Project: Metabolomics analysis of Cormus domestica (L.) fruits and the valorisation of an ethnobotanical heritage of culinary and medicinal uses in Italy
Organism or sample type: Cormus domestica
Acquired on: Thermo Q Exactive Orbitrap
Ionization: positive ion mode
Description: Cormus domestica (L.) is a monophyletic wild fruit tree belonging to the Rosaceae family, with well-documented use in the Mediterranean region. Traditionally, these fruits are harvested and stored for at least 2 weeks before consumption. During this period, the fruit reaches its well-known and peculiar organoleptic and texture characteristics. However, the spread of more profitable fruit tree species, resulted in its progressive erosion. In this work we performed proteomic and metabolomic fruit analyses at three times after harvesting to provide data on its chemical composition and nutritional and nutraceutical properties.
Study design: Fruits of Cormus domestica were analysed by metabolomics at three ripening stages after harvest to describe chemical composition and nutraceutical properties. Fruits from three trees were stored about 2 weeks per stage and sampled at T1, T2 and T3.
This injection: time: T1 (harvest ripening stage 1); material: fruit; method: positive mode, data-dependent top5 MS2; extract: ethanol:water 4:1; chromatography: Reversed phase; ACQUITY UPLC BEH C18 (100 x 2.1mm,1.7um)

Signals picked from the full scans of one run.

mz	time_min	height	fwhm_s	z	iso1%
431.349	11.35	2.8e6	3	-	-
433.330	11.35	1.1e6	7	-	-
621.307	11.38	4.3e6	3	1	40
405.333	11.40	3.2e6	3	-	-
104.107	11.40	1.1e6	4	-	-
485.360	11.42	5.1e6	3	1	34
141.958	11.42	1.0e6	6	-	-
149.006	11.43	7.2e5	22	-	-
431.349	11.44	2.9e6	3	-	-
116.982	11.47	6.1e5	29	-	-
162.992	11.48	9.5e5	12	-	-
427.378	11.49	6.6e6	3	-	-
465.334	11.49	2.2e6	6	1	33
444.404	11.49	1.8e6	3	-	-
352.357	11.51	2.0e6	3	-	-
374.339	11.51	1.7e6	3	-	-
385.367	11.51	9.6e5	3	-	-
469.329	11.54	4.1e6	3	1	26
447.344	11.54	3.3e6	6	1	30
213.109	11.54	6.0e5	126	-	-
394.346	11.56	2.5e6	3	-	-
597.412	11.57	6.5e6	3	1	42
249.157	11.57	6.6e5	66	-	-
441.333	11.59	1.5e6	3	-	-
149.023	11.63	1.8e6	13	-	-
437.360	11.63	1.5e6	4	-	-
167.031	11.63	5.7e5	123	-	-
141.958	11.64	1.1e6	10	-	-
140.068	11.64	5.7e5	53	-	-
737.536	11.67	3.9e6	6	-	-
714.551	11.67	1.2e6	5	-	-
463.448	11.68	2.8e6	3	1	35
162.991	11.68	1.0e6	17	-	-
186.045	11.69	6.3e5	182	-	-
376.753	11.71	1.6e6	5	-	-
738.540	11.71	1.0e6	5	-	-
469.328	11.72	1.3e6	3	-	-
610.184	11.73	5.5e6	3	-	-
633.506	11.73	5.8e5	4	-	-
141.958	11.76	8.5e5	5	-	-
983.715	11.77	1.3e6	5	1	72
659.522	11.77	1.1e6	6	1	43
691.548	11.79	6.5e5	5	-	-
149.018	11.79	6.4e5	43	-	-
335.125	11.79	5.7e5	53	-	-
435.380	11.80	1.0e6	2	-	-
631.490	11.81	9.9e5	4	-	-
141.958	11.81	7.8e5	3	-	-
162.991	11.83	1.1e6	4	-	-
461.396	11.83	8.1e5	6	-	-
677.569	11.85	3.0e6	4	-	-
657.506	11.85	1.7e6	4	1	43
141.958	11.85	1.0e6	9	-	-
703.584	11.89	1.9e6	3	1	46
120.102	11.89	9.5e5	126	-	-
201.037	11.91	1.1e6	193	-	-
149.006	11.91	7.7e5	30	-	-
696.846	11.91	5.6e5	51	-	-
684.202	11.93	2.6e6	3	-	-
410.762	11.95	6.3e6	3	2	41
872.538	11.95	4.2e6	3	-	-
389.738	11.96	5.7e6	3	2	44
784.486	11.96	2.4e6	3	-	-
381.749	11.96	9.8e5	3	-	-
149.006	11.99	8.1e5	15	-	-
313.274	12.00	1.9e6	3	-	-
592.457	12.01	6.7e6	3	1	37
637.368	12.01	5.6e6	3	1	36
585.355	12.01	4.2e6	5	1	37
620.488	12.01	2.4e6	3	-	-
305.138	12.01	1.9e6	3	-	-
337.273	12.01	1.3e6	3	-	-
631.351	12.01	1.3e6	3	-	-
959.657	12.01	9.4e5	3	-	-
708.511	12.03	5.7e6	3	-	-
736.542	12.04	4.5e6	3	1	53
492.441	12.04	2.1e6	3	-	-
701.409	12.04	2.0e6	3	-	-
513.370	12.04	1.9e6	4	-	-
475.414	12.04	1.0e6	3	-	-
353.145	12.04	8.6e5	121	-	-
149.023	12.05	1.6e6	16	-	-
103.131	12.08	1.3e6	121	-	-
633.506	12.08	5.5e5	5	-	-
877.725	12.11	3.1e6	13	1	59
423.456	12.11	1.5e6	3	-	-
896.769	12.11	5.5e5	6	-	-
917.699	12.12	1.4e6	7	1	59
659.522	12.12	9.1e5	3	-	-
702.863	12.12	6.8e5	58	-	-
637.480	12.13	1.5e6	3	-	-
463.413	12.13	6.5e5	6	-	-
398.762	12.16	6.9e6	3	2	45
848.538	12.16	6.8e6	3	1	43
760.486	12.17	2.5e6	3	-	-
369.749	12.17	1.1e6	3	-	-
784.585	12.20	4.3e6	3	1	50
806.566	12.20	3.3e6	4	1	52
411.769	12.20	1.6e6	3	-	-
149.006	12.23	9.0e5	19	-	-
